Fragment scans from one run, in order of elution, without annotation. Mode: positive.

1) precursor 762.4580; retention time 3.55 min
moz=430.332 height=1000 / moz=431.335 height=267 / moz=432.335 height=52 / moz=448.345 height=153 / moz=449.349 height=44

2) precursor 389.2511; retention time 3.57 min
moz=81.881 height=20 / moz=233.076 height=17 / moz=254.137 height=16 / moz=257.038 height=22 / moz=267.083 height=19 /
moz=271.111 height=17 / moz=274.188 height=16 / moz=274.925 height=17 / moz=280.851 height=23 / moz=284.085 height=19 /
moz=303.123 height=19 / moz=345.158 height=24 / moz=357.150 height=21 / moz=361.761 height=20 / moz=369.131 height=27 /
moz=372.102 height=17 / moz=387.208 height=22 / moz=389.251 height=1000

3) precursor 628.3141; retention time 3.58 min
moz=281.227 height=75 / moz=299.239 height=113 / moz=343.161 height=82 / moz=344.170 height=182 / moz=397.197 height=87 /
moz=468.250 height=335 / moz=469.256 height=115 / moz=488.337 height=193 / moz=548.360 height=95 / moz=549.359 height=72 /
moz=568.293 height=235 / moz=569.294 height=70 / moz=593.334 height=355 / moz=594.331 height=61 / moz=595.344 height=57 /
moz=625.358 height=254 / moz=626.366 height=105 / moz=628.316 height=1000

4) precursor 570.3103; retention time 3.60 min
moz=133.082 height=145 / moz=184.074 height=117 / moz=338.120 height=117 / moz=353.179 height=98 / moz=358.148 height=117 /
moz=365.141 height=89 / moz=374.125 height=91 / moz=412.321 height=91 / moz=430.332 height=189 / moz=448.226 height=89 /
moz=454.339 height=110 / moz=484.758 height=133 / moz=509.699 height=89 / moz=510.303 height=138 / moz=552.302 height=110 /
moz=567.370 height=156 / moz=568.351 height=145 / moz=570.310 height=1000

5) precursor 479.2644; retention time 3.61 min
moz=80.054 height=160 / moz=89.059 height=475 / moz=102.069 height=101 / moz=124.081 height=233 / moz=133.086 height=304 /
moz=155.103 height=185 / moz=177.111 height=220 / moz=190.122 height=118 / moz=221.142 height=239 / moz=247.169 height=102 /
moz=345.216 height=91 / moz=425.242 height=224 / moz=443.248 height=155 / moz=444.253 height=118 / moz=461.252 height=734 /
moz=462.259 height=317 / moz=477.249 height=153 / moz=479.270 height=1000

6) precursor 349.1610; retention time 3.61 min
moz=86.060 height=84 / moz=105.037 height=146 / moz=124.076 height=96 / moz=146.030 height=89 / moz=149.063 height=84 /
moz=198.022 height=111 / moz=213.165 height=84 / moz=222.110 height=89 / moz=231.047 height=86 / moz=231.073 height=89 /
moz=233.079 height=109 / moz=247.084 height=86 / moz=277.220 height=106 / moz=295.228 height=161 / moz=303.033 height=101 /
moz=312.237 height=84 / moz=330.136 height=94 / moz=349.163 height=1000

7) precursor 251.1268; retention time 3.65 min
moz=83.050 height=67 / moz=108.097 height=61 / moz=113.101 height=64 / moz=118.085 height=82 / moz=120.079 height=67 /
moz=161.095 height=70 / moz=169.103 height=79 / moz=178.046 height=55 / moz=181.086 height=73 / moz=193.123 height=64 /
moz=204.084 height=67 / moz=207.066 height=58 / moz=228.092 height=85 / moz=235.094 height=55 / moz=235.124 height=61 /
moz=247.861 height=55 / moz=248.072 height=82 / moz=251.127 height=1000

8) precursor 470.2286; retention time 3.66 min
moz=102.067 height=64 / moz=163.097 height=41 / moz=191.144 height=41 / moz=199.126 height=53 / moz=225.101 height=67 /
moz=233.077 height=46 / moz=266.118 height=49 / moz=345.144 height=1000 / moz=346.148 height=283 / moz=347.149 height=55 /
moz=373.033 height=46 / moz=451.272 height=63 / moz=454.234 height=55 / moz=467.269 height=44 / moz=470.227 height=189

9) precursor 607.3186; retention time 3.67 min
moz=233.106 height=106 / moz=237.168 height=78 / moz=285.161 height=97 / moz=287.140 height=95 / moz=291.156 height=78 /
moz=295.188 height=122 / moz=299.114 height=78 / moz=301.150 height=331 / moz=303.172 height=129 / moz=308.125 height=106 /
moz=315.131 height=152 / moz=317.149 height=1000 / moz=318.154 height=262 / moz=337.101 height=266 / moz=387.171 height=84 /
moz=482.233 height=103 / moz=605.278 height=72 / moz=605.315 height=70

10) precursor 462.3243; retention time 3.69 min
moz=147.116 height=97 / moz=161.136 height=101 / moz=181.115 height=106 / moz=216.882 height=85 / moz=226.152 height=81 /
moz=255.211 height=94 / moz=273.221 height=227 / moz=274.228 height=97 / moz=355.133 height=90 / moz=375.219 height=81 /
moz=428.312 height=83 / moz=441.728 height=103 / moz=444.308 height=750 / moz=445.259 height=97 / moz=445.314 height=175 /
moz=447.335 height=83 / moz=460.255 height=110 / moz=462.318 height=1000

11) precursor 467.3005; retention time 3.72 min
moz=85.065 height=352 / moz=111.088 height=514 / moz=130.062 height=610 / moz=156.079 height=533 / moz=157.099 height=696 /
moz=178.839 height=476 / moz=181.125 height=400 / moz=281.194 height=362 / moz=283.205 height=381 / moz=395.256 height=809 /
moz=413.278 height=553 / moz=414.269 height=381 / moz=431.274 height=572 / moz=432.284 height=486 / moz=447.259 height=371 /
moz=449.310 height=419 / moz=464.240 height=371 / moz=465.285 height=1000

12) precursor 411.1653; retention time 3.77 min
moz=117.072 height=115 / moz=149.058 height=169 / moz=149.100 height=108 / moz=150.100 height=105 / moz=167.149 height=121 /
moz=181.122 height=105 / moz=216.102 height=108 / moz=221.165 height=127 / moz=228.032 height=137 / moz=231.105 height=105 /
moz=269.202 height=118 / moz=306.169 height=146 / moz=351.145 height=178 / moz=363.166 height=153 / moz=394.220 height=127 /
moz=409.142 height=118 / moz=409.221 height=137 / moz=411.163 height=1000

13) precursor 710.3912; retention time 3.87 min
moz=104.115 height=108 / moz=195.107 height=98 / moz=293.121 height=116 / moz=337.107 height=124 / moz=365.134 height=119 /
moz=375.061 height=156 / moz=388.197 height=111 / moz=446.273 height=119 / moz=459.214 height=143 / moz=459.264 height=116 /
moz=460.222 height=156 / moz=461.229 height=172 / moz=469.158 height=116 / moz=585.296 height=225 / moz=586.316 height=270 /
moz=708.380 height=167 / moz=708.429 height=148 / moz=710.392 height=1000

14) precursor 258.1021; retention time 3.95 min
moz=105.034 height=283 / moz=106.037 height=88 / moz=145.072 height=48 / moz=160.992 height=108 / moz=163.075 height=201 /
moz=164.078 height=147 / moz=179.001 height=220 / moz=191.058 height=78 / moz=197.013 height=607 / moz=197.084 height=333 /
moz=198.012 height=37 / moz=206.089 height=93 / moz=207.054 height=46 / moz=209.070 height=90 / moz=215.024 height=646 /
moz=216.026 height=63 / moz=233.034 height=57 / moz=258.102 height=1000

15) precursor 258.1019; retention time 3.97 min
moz=105.033 height=163 / moz=117.092 height=46 / moz=145.070 height=38 / moz=160.992 height=134 / moz=163.076 height=199 /
moz=164.079 height=226 / moz=166.059 height=35 / moz=179.003 height=208 / moz=197.013 height=399 / moz=197.082 height=224 /
moz=206.089 height=132 / moz=209.069 height=99 / moz=215.024 height=536 / moz=216.028 height=37 / moz=233.034 height=53 /
moz=240.132 height=83 / moz=255.051 height=46 / moz=258.102 height=1000

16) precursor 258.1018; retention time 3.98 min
moz=105.033 height=138 / moz=106.037 height=51 / moz=117.091 height=60 / moz=145.071 height=43 / moz=149.062 height=40 /
moz=160.993 height=111 / moz=163.076 height=296 / moz=164.079 height=190 / moz=179.001 height=203 / moz=197.013 height=323 /
moz=197.085 height=275 / moz=198.015 height=45 / moz=206.090 height=148 / moz=215.024 height=485 / moz=216.025 height=54 /
moz=240.137 height=67 / moz=241.135 height=40 / moz=258.102 height=1000

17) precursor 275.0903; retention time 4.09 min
moz=116.073 height=62 / moz=121.065 height=71 / moz=121.104 height=102 / moz=122.028 height=58 / moz=131.082 height=73 /
moz=149.127 height=78 / moz=157.082 height=98 / moz=157.105 height=67 / moz=163.074 height=51 / moz=169.079 height=71 /
moz=183.100 height=82 / moz=184.093 height=67 / moz=223.043 height=58 / moz=256.186 height=80 / moz=260.108 height=56 /
moz=268.149 height=67 / moz=273.143 height=69 / moz=275.088 height=1000

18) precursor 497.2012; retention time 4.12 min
moz=117.069 height=41 / moz=259.095 height=1000 / moz=260.098 height=175 / moz=261.109 height=842 / moz=262.110 height=68 /
moz=377.158 height=96 / moz=437.177 height=82 / moz=497.198 height=448

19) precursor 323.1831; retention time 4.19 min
moz=105.034 height=107 / moz=173.079 height=80 / moz=179.000 height=68 / moz=185.131 height=62 / moz=197.011 height=165 /
moz=215.022 height=83 / moz=231.143 height=83 / moz=245.094 height=62 / moz=260.162 height=62 / moz=289.182 height=105 /
moz=303.158 height=62 / moz=306.135 height=85 / moz=313.087 height=70 / moz=319.018 height=75 / moz=321.087 height=68 /
moz=321.162 height=73 / moz=321.206 height=190 / moz=323.180 height=1000

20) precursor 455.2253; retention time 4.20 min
moz=105.039 height=25 / moz=111.043 height=24 / moz=140.069 height=21 / moz=141.092 height=25 / moz=194.113 height=22 /
moz=197.126 height=19 / moz=212.153 height=19 / moz=233.078 height=35 / moz=245.145 height=23 / moz=252.191 height=28 /
moz=273.160 height=21 / moz=295.235 height=21 / moz=337.687 height=29 / moz=354.971 height=25 / moz=438.286 height=37 /
moz=453.227 height=24 / moz=453.282 height=115 / moz=455.222 height=1000

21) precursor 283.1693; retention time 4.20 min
moz=97.062 height=83 / moz=107.049 height=1000 / moz=108.053 height=162 / moz=133.066 height=106 / moz=146.072 height=74 /
moz=147.003 height=80 / moz=147.081 height=136 / moz=184.002 height=100 / moz=189.128 height=395 / moz=197.020 height=83 /
moz=210.097 height=68 / moz=212.896 height=71 / moz=215.023 height=115 / moz=225.125 height=94 / moz=245.210 height=68 /
moz=253.143 height=127 / moz=265.169 height=106 / moz=283.166 height=620

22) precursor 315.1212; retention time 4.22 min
moz=105.032 height=89 / moz=149.060 height=1000 / moz=150.064 height=123 / moz=209.058 height=196 / moz=253.088 height=88

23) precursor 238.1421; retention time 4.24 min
moz=105.033 height=392 / moz=117.089 height=96 / moz=123.046 height=41 / moz=163.076 height=1000 / moz=164.078 height=102 /
moz=178.125 height=55 / moz=238.143 height=105

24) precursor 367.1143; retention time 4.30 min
moz=250.126 height=57 / moz=302.206 height=53 / moz=365.136 height=1000 / moz=365.230 height=42 / moz=367.113 height=598

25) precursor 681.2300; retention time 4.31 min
moz=177.096 height=45 / moz=179.069 height=57 / moz=215.024 height=54 / moz=217.009 height=45 / moz=233.069 height=69 /
moz=267.096 height=62 / moz=282.163 height=46 / moz=303.159 height=74 / moz=337.107 height=1000 / moz=338.111 height=134 /
moz=365.137 height=937 / moz=365.179 height=102 / moz=366.144 height=237 / moz=367.117 height=551 / moz=368.117 height=67 /
moz=569.632 height=71 / moz=677.018 height=49 / moz=679.410 height=103

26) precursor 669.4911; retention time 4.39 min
moz=84.082 height=69 / moz=183.111 height=196 / moz=183.142 height=57 / moz=191.034 height=54 / moz=223.129 height=56 /
moz=229.120 height=1000 / moz=230.122 height=182 / moz=276.172 height=56 / moz=287.175 height=59 / moz=327.180 height=61 /
moz=349.671 height=57 / moz=355.146 height=61 / moz=355.174 height=59 / moz=493.772 height=59 / moz=527.286 height=61 /
moz=565.269 height=56 / moz=643.285 height=99 / moz=666.458 height=57

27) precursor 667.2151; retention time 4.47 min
moz=337.105 height=621 / moz=338.108 height=141 / moz=353.100 height=1000 / moz=354.103 height=281

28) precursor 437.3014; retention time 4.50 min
moz=97.101 height=85 / moz=121.101 height=165 / moz=149.054 height=94 / moz=203.185 height=109 / moz=204.177 height=235 /
moz=221.203 height=94 / moz=265.198 height=118 / moz=267.204 height=670 / moz=276.194 height=268 / moz=307.075 height=115 /
moz=329.047 height=85 / moz=339.231 height=109 / moz=374.245 height=88 / moz=381.301 height=94 / moz=401.266 height=97 /
moz=417.241 height=115 / moz=435.270 height=1000 / moz=437.300 height=624

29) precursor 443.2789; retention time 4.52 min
moz=79.057 height=82 / moz=119.085 height=89 / moz=145.099 height=100 / moz=149.061 height=107 / moz=155.147 height=82 /
moz=157.101 height=147 / moz=191.070 height=145 / moz=193.087 height=138 / moz=215.175 height=161 / moz=233.078 height=170 /
moz=233.190 height=100 / moz=234.083 height=91 / moz=299.236 height=100 / moz=368.227 height=89 / moz=407.298 height=112 /
moz=441.193 height=110 / moz=441.217 height=189 / moz=443.280 height=1000

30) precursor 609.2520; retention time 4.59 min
moz=93.070 height=68 / moz=105.071 height=63 / moz=127.056 height=77 / moz=143.089 height=98 / moz=158.099 height=72 /
moz=227.137 height=124 / moz=261.115 height=130 / moz=297.123 height=61 / moz=353.231 height=72 / moz=489.216 height=70 /
moz=549.165 height=86 / moz=549.239 height=173 / moz=550.232 height=68 / moz=581.941 height=61 / moz=606.358 height=67 /
moz=607.238 height=70 / moz=607.341 height=63 / moz=609.257 height=1000

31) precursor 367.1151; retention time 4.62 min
moz=193.123 height=50 / moz=215.107 height=43 / moz=348.264 height=49 / moz=365.137 height=1000 / moz=367.114 height=353

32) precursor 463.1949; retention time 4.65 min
moz=85.026 height=19 / moz=113.098 height=22 / moz=143.103 height=18 / moz=149.064 height=35 / moz=161.130 height=20 /
moz=178.063 height=20 / moz=217.125 height=19 / moz=232.139 height=28 / moz=233.081 height=20 / moz=239.163 height=20 /
moz=315.237 height=19 / moz=347.113 height=191 / moz=353.092 height=19 / moz=445.337 height=19 / moz=460.284 height=56 /
moz=461.213 height=48 / moz=461.290 height=65 / moz=463.194 height=1000

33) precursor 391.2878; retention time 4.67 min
moz=105.031 height=90 / moz=109.098 height=86 / moz=123.120 height=105 / moz=203.066 height=83 / moz=203.187 height=93 /
moz=215.179 height=229 / moz=309.260 height=167 / moz=327.269 height=764 / moz=328.264 height=164 / moz=337.244 height=293 /
moz=338.245 height=93 / moz=355.266 height=519 / moz=356.265 height=117 / moz=373.273 height=1000 / moz=374.273 height=343 /
moz=389.175 height=98 / moz=389.262 height=131 / moz=391.291 height=181

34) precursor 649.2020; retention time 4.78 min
moz=335.089 height=276 / moz=336.091 height=59 / moz=337.105 height=1000 / moz=338.106 height=149 / moz=339.110 height=42 /
moz=605.182 height=66 / moz=608.177 height=63

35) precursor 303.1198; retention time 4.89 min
moz=85.102 height=56 / moz=131.083 height=61 / moz=142.947 height=70 / moz=145.048 height=66 / moz=149.059 height=70 /
moz=163.077 height=112 / moz=164.067 height=58 / moz=176.152 height=66 / moz=181.015 height=80 / moz=201.043 height=63 /
moz=226.168 height=85 / moz=245.140 height=58 / moz=261.027 height=58 / moz=265.089 height=97 / moz=280.909 height=61 /
moz=295.840 height=61 / moz=301.126 height=63 / moz=303.119 height=1000

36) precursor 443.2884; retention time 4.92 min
moz=91.052 height=72 / moz=95.085 height=111 / moz=105.034 height=67 / moz=125.097 height=120 / moz=163.076 height=65 /
moz=163.145 height=74 / moz=203.181 height=146 / moz=214.112 height=74 / moz=233.081 height=111 / moz=261.111 height=72 /
moz=263.184 height=69 / moz=309.210 height=72 / moz=320.683 height=113 / moz=358.174 height=69 / moz=384.744 height=106 /
moz=400.174 height=72 / moz=418.485 height=72 / moz=443.287 height=1000

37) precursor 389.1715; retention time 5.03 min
moz=119.087 height=76 / moz=145.103 height=81 / moz=147.117 height=159 / moz=159.118 height=58 / moz=197.131 height=60 /
moz=199.151 height=78 / moz=213.163 height=57 / moz=307.238 height=76 / moz=325.252 height=365 / moz=326.256 height=66 /
moz=335.243 height=57 / moz=353.248 height=182 / moz=355.276 height=60 / moz=371.257 height=1000 / moz=372.261 height=213 /
moz=373.272 height=71 / moz=387.266 height=59 / moz=389.173 height=344

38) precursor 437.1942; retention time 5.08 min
moz=83.048 height=42 / moz=101.059 height=42 / moz=133.110 height=55 / moz=136.082 height=42 / moz=161.127 height=80 /
moz=163.064 height=44 / moz=173.135 height=57 / moz=215.179 height=63 / moz=245.154 height=53 / moz=286.970 height=43 /
moz=332.236 height=42 / moz=367.264 height=50 / moz=389.211 height=43 / moz=419.368 height=46 / moz=435.144 height=48 /
moz=435.232 height=74 / moz=435.271 height=138 / moz=437.191 height=1000

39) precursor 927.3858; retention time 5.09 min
moz=181.099 height=32 / moz=305.187 height=33 / moz=306.196 height=36 / moz=365.207 height=45 / moz=366.220 height=42 /
moz=437.195 height=43 / moz=567.257 height=46 / moz=627.254 height=32 / moz=687.312 height=59 / moz=747.319 height=54 /
moz=807.348 height=67 / moz=808.346 height=35 / moz=867.289 height=33 / moz=867.362 height=195 / moz=868.370 height=114 /
moz=923.011 height=162 / moz=924.014 height=87 / moz=927.384 height=1000

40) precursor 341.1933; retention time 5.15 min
moz=85.030 height=37 / moz=95.014 height=44 / moz=105.033 height=273 / moz=106.036 height=129 / moz=130.021 height=44 /
moz=153.097 height=44 / moz=155.158 height=63 / moz=163.074 height=562 / moz=167.153 height=47 / moz=222.040 height=43 /
moz=227.134 height=40 / moz=269.132 height=71 / moz=285.132 height=42 / moz=313.900 height=47 / moz=332.162 height=44 /
moz=339.106 height=187 / moz=339.248 height=52 / moz=341.193 height=1000

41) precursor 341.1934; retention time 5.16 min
moz=105.034 height=60 / moz=137.132 height=52 / moz=146.109 height=31 / moz=149.058 height=35 / moz=159.123 height=34 /
moz=160.946 height=31 / moz=163.074 height=248 / moz=189.117 height=32 / moz=193.164 height=29 / moz=196.091 height=25 /
moz=220.017 height=39 / moz=312.023 height=35 / moz=319.226 height=28 / moz=325.255 height=50 / moz=339.111 height=177 /
moz=339.170 height=52 / moz=339.259 height=36 / moz=341.193 height=1000

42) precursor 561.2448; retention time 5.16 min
moz=163.146 height=75 / moz=187.051 height=215 / moz=229.078 height=99 / moz=233.079 height=104 / moz=265.146 height=77 /
moz=275.200 height=72 / moz=321.113 height=178 / moz=321.164 height=72 / moz=381.179 height=151 / moz=425.340 height=85 /
moz=445.302 height=81 / moz=491.267 height=85 / moz=501.224 height=217 / moz=509.838 height=77 / moz=545.337 height=85 /
moz=558.318 height=118 / moz=559.324 height=139 / moz=561.244 height=1000

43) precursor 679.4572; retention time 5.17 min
moz=118.099 height=30 / moz=135.092 height=28 / moz=179.066 height=28 / moz=313.205 height=28 / moz=335.218 height=45 /
moz=337.106 height=263 / moz=338.103 height=74 / moz=363.119 height=71 / moz=365.135 height=456 / moz=365.190 height=28 /
moz=366.142 height=145 / moz=367.136 height=30 / moz=371.234 height=28 / moz=551.320 height=28 / moz=676.203 height=29 /
moz=677.336 height=41 / moz=677.450 height=33 / moz=679.462 height=1000

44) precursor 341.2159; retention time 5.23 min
moz=95.084 height=100 / moz=98.985 height=95 / moz=105.034 height=216 / moz=135.116 height=98 / moz=144.181 height=105 /
moz=149.060 height=100 / moz=161.058 height=113 / moz=163.077 height=1000 / moz=169.028 height=90 / moz=171.106 height=116 /
moz=175.148 height=87 / moz=183.143 height=82 / moz=187.013 height=85 / moz=321.272 height=98 / moz=325.202 height=126 /
moz=339.125 height=165 / moz=339.252 height=378 / moz=341.211 height=149

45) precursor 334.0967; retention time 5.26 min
moz=105.034 height=87 / moz=149.060 height=1000 / moz=150.063 height=143 / moz=334.097 height=159

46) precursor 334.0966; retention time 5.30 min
moz=105.034 height=109 / moz=149.060 height=1000 / moz=150.063 height=134 / moz=334.097 height=219

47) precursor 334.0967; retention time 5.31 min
moz=105.034 height=133 / moz=149.060 height=1000 / moz=150.063 height=138 / moz=215.022 height=42 / moz=334.097 height=275

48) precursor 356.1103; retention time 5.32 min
moz=105.033 height=227 / moz=149.060 height=1000 / moz=150.063 height=48 / moz=215.022 height=66 / moz=285.069 height=55 /
moz=356.108 height=295

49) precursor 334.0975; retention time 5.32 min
moz=105.034 height=104 / moz=149.060 height=1000 / moz=150.063 height=129 / moz=334.098 height=306

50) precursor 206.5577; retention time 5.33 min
moz=77.038 height=76 / moz=105.033 height=1000 / moz=106.037 height=99 / moz=150.984 height=110 / moz=165.116 height=165 /
moz=166.112 height=56 / moz=168.989 height=43 / moz=179.003 height=193 / moz=191.085 height=59 / moz=195.049 height=214 /
moz=195.159 height=97 / moz=197.013 height=372 / moz=204.052 height=110

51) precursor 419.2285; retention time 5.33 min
moz=113.024 height=130 / moz=123.006 height=165 / moz=141.018 height=500 / moz=149.060 height=749 / moz=159.030 height=405 /
moz=163.075 height=123 / moz=169.012 height=430 / moz=170.018 height=116 / moz=187.025 height=1000 / moz=215.019 height=540 /
moz=225.079 height=263 / moz=243.085 height=158 / moz=271.083 height=667 / moz=272.086 height=126 / moz=299.148 height=235 /
moz=345.152 height=112 / moz=417.233 height=123 / moz=417.264 height=207

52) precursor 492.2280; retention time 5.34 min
moz=105.033 height=94 / moz=149.060 height=242 / moz=197.012 height=69 / moz=215.023 height=79 / moz=334.097 height=1000 /
moz=335.100 height=92 / moz=371.080 height=54 / moz=475.105 height=99

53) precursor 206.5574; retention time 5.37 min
moz=105.034 height=1000 / moz=136.965 height=52 / moz=143.998 height=54 / moz=148.091 height=59 / moz=150.984 height=108 /
moz=160.987 height=59 / moz=164.970 height=66 / moz=165.112 height=115 / moz=166.098 height=99 / moz=179.005 height=144 /
moz=195.055 height=275 / moz=195.119 height=49 / moz=197.012 height=334 / moz=203.117 height=85 / moz=204.058 height=322

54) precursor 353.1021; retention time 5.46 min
moz=105.033 height=57 / moz=109.106 height=63 / moz=187.161 height=47 / moz=195.099 height=95 / moz=233.079 height=1000 /
moz=234.079 height=129 / moz=255.240 height=44 / moz=262.244 height=44 / moz=351.215 height=43 / moz=353.099 height=635

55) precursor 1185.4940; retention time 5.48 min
moz=169.099 height=21 / moz=179.086 height=23 / moz=563.292 height=47 / moz=645.309 height=27 / moz=765.348 height=23 /
moz=825.360 height=43 / moz=885.387 height=55 / moz=945.406 height=32 / moz=1005.423 height=87 / moz=1006.442 height=54 /
moz=1065.447 height=93 / moz=1066.457 height=64 / moz=1125.404 height=25 / moz=1125.476 height=121 / moz=1126.468 height=86 /
moz=1126.524 height=34 / moz=1127.470 height=46 / moz=1185.495 height=1000

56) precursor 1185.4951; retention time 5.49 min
moz=221.133 height=28 / moz=443.260 height=33 / moz=503.278 height=26 / moz=563.295 height=37 / moz=705.323 height=31 /
moz=765.338 height=36 / moz=885.378 height=40 / moz=886.401 height=30 / moz=945.396 height=43 / moz=1005.433 height=87 /
moz=1006.426 height=51 / moz=1065.465 height=93 / moz=1066.456 height=52 / moz=1125.312 height=28 / moz=1125.469 height=165 /
moz=1126.409 height=31 / moz=1126.477 height=88 / moz=1185.494 height=1000

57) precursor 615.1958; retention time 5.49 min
moz=189.112 height=98 / moz=441.103 height=265 / moz=442.110 height=169 / moz=443.100 height=105 / moz=445.097 height=114 /
moz=456.128 height=156 / moz=457.127 height=114 / moz=469.141 height=130 / moz=470.129 height=156 / moz=471.125 height=115 /
moz=473.147 height=136 / moz=543.170 height=220 / moz=571.171 height=104 / moz=573.167 height=138 / moz=587.195 height=233 /
moz=589.207 height=126 / moz=597.184 height=106 / moz=615.194 height=1000

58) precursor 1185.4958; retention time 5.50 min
moz=183.119 height=17 / moz=201.128 height=22 / moz=521.299 height=16 / moz=825.363 height=19 / moz=885.385 height=55 /
moz=945.405 height=39 / moz=946.439 height=23 / moz=1005.416 height=26 / moz=1005.468 height=18 / moz=1006.421 height=38 /
moz=1065.450 height=66 / moz=1066.449 height=51 / moz=1125.481 height=120 / moz=1126.475 height=54 / moz=1127.480 height=25 /
moz=1181.540 height=24 / moz=1182.548 height=17 / moz=1185.498 height=1000

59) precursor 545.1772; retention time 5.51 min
moz=147.120 height=56 / moz=166.087 height=70 / moz=184.056 height=57 / moz=233.093 height=92 / moz=272.782 height=57 /
moz=278.185 height=94 / moz=305.181 height=52 / moz=337.102 height=598 / moz=338.107 height=151 / moz=367.183 height=68 /
moz=448.774 height=73 / moz=457.086 height=54 / moz=463.187 height=54 / moz=499.336 height=54 / moz=509.993 height=57 /
moz=542.334 height=73 / moz=543.323 height=75 / moz=545.176 height=1000

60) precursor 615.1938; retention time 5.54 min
moz=337.101 height=92 / moz=441.105 height=106 / moz=442.113 height=212 / moz=443.103 height=69 / moz=444.107 height=88 /
moz=456.119 height=102 / moz=469.138 height=171 / moz=470.138 height=82 / moz=471.143 height=105 / moz=473.149 height=72 /
moz=543.174 height=187 / moz=545.172 height=109 / moz=571.173 height=100 / moz=573.167 height=92 / moz=587.200 height=265 /
moz=588.204 height=92 / moz=589.196 height=104 / moz=615.196 height=1000

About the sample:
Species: Homo sapiens
Instrument: maXis
Study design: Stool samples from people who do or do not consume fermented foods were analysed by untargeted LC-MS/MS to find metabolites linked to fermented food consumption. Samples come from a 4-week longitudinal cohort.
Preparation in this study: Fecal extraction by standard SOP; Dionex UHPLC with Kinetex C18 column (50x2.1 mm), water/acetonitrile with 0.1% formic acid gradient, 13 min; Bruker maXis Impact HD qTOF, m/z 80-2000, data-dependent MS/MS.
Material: feces
Study: Danone fermentation study
Accession: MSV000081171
